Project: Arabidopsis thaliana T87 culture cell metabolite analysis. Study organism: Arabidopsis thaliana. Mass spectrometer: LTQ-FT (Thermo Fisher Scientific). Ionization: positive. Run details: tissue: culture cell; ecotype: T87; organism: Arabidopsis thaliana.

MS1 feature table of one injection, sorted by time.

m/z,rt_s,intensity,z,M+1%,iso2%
1034.666,2071,2.5e4,-,-,-
869.203,2071,2.5e4,-,-,-
987.775,2071,1.5e4,-,-,-
944.568,2071,1.2e4,-,-,-
1143.475,2072,1.7e4,-,-,-
869.361,2072,1.6e4,-,-,-
944.741,2072,1.3e4,-,-,-
1144.108,2072,1.2e4,-,-,-
988.639,2073,1.2e4,-,-,-
987.639,2073,1.2e4,-,-,-
391.285,2073,8.1e3,-,-,-
1034.763,2074,1.2e4,-,-,-
1086.252,2076,3.5e4,-,-,-
1086.105,2076,2.5e4,-,-,-
1034.474,2077,1.1e4,-,-,-
988.185,2078,1.1e4,-,-,-
267.236,2078,8.3e3,-,-,-
987.766,2079,1.7e4,-,-,-
989.678,2079,1.6e4,-,-,-
271.188,2080,4.2e4,-,-,-
252.217,2080,9.8e3,-,-,-
1034.961,2081,1.7e4,-,-,-
1087.252,2081,1.1e4,-,-,-
905.209,2082,8.7e3,3,206,-
207.159,2082,7.0e3,-,-,-
944.872,2083,1.0e4,-,-,-
987.412,2084,2.3e4,-,-,-
1034.768,2084,1.7e4,-,-,-
905.335,2085,1.2e4,-,-,-
223.478,2085,7.9e3,-,-,-
249.205,2086,2.1e4,-,-,-
1034.809,2086,2.0e4,-,-,-
944.828,2087,2.3e4,-,-,-
944.699,2088,2.2e4,-,-,-
987.457,2088,1.0e4,-,-,-
223.480,2088,5.4e3,-,-,-
987.820,2089,2.3e4,-,-,-
987.594,2091,2.1e4,-,-,-
987.733,2091,1.8e4,-,-,-
988.548,2091,1.8e4,-,-,-
987.503,2091,1.1e4,-,-,-
1087.299,2092,1.5e4,-,-,-
1034.669,2094,2.8e4,-,-,-
1144.580,2094,8.6e3,-,-,-
835.967,2095,1.3e4,-,-,-
1087.252,2095,8.1e3,-,-,-
1086.355,2096,1.6e4,-,-,-
272.191,2097,7.9e3,-,-,-
224.186,2097,3.3e3,-,-,-
1207.285,2099,7.3e3,-,-,-
252.217,2099,7.0e3,-,-,-
229.141,2099,4.6e3,-,-,-
294.267,2099,3.2e3,-,-,-
1086.100,2100,1.1e4,-,-,-
987.685,2100,1.1e4,-,-,-
1086.303,2100,1.0e4,-,-,-
1042.031,2102,5.7e3,-,-,-
224.186,2103,6.0e3,-,-,-
249.206,2104,2.8e4,-,-,-
944.827,2104,1.7e4,-,-,-
987.549,2104,9.8e3,-,-,-
1086.404,2105,3.0e4,-,-,-
1086.501,2105,1.6e4,-,-,-
223.480,2106,4.5e3,-,-,-
1086.454,2107,1.6e4,-,-,-
1144.479,2107,1.1e4,-,-,-
945.656,2107,8.0e3,-,-,-
987.541,2108,1.5e4,-,-,-
1206.950,2108,1.4e4,-,-,-
987.639,2109,1.1e4,-,-,-
272.191,2109,6.7e3,-,-,-
944.785,2112,1.5e4,-,-,-
1034.572,2113,1.3e4,-,-,-
267.236,2113,5.3e3,-,-,-
223.480,2114,5.1e3,-,-,-
905.421,2115,1.9e4,-,-,-
1144.270,2115,1.8e4,-,-,-
252.216,2115,8.4e3,-,-,-
272.191,2117,3.9e3,-,-,-
875.328,2120,9.1e3,-,-,-
295.267,2120,7.2e3,-,-,-
229.141,2120,5.6e3,-,-,-
1035.622,2121,1.5e4,-,-,-
905.505,2123,1.1e4,-,-,-
695.250,2123,1.1e4,-,-,-
250.209,2123,5.6e3,-,-,-
224.185,2126,8.1e3,-,-,-
877.344,2126,6.9e3,-,-,-
1034.671,2126,2.1e4,-,-,-
1086.153,2128,1.8e4,-,-,-
1143.266,2128,1.3e4,-,-,-
905.461,2129,1.4e4,-,-,-
207.160,2130,3.0e3,-,-,-
987.593,2131,2.1e4,-,-,-
272.191,2131,5.5e3,-,-,-
1034.527,2132,2.3e4,-,-,-
1034.574,2132,1.9e4,-,-,-
1088.802,2132,9.4e3,-,-,-
223.480,2132,5.3e3,-,-,-
1086.403,2133,1.4e4,-,-,-
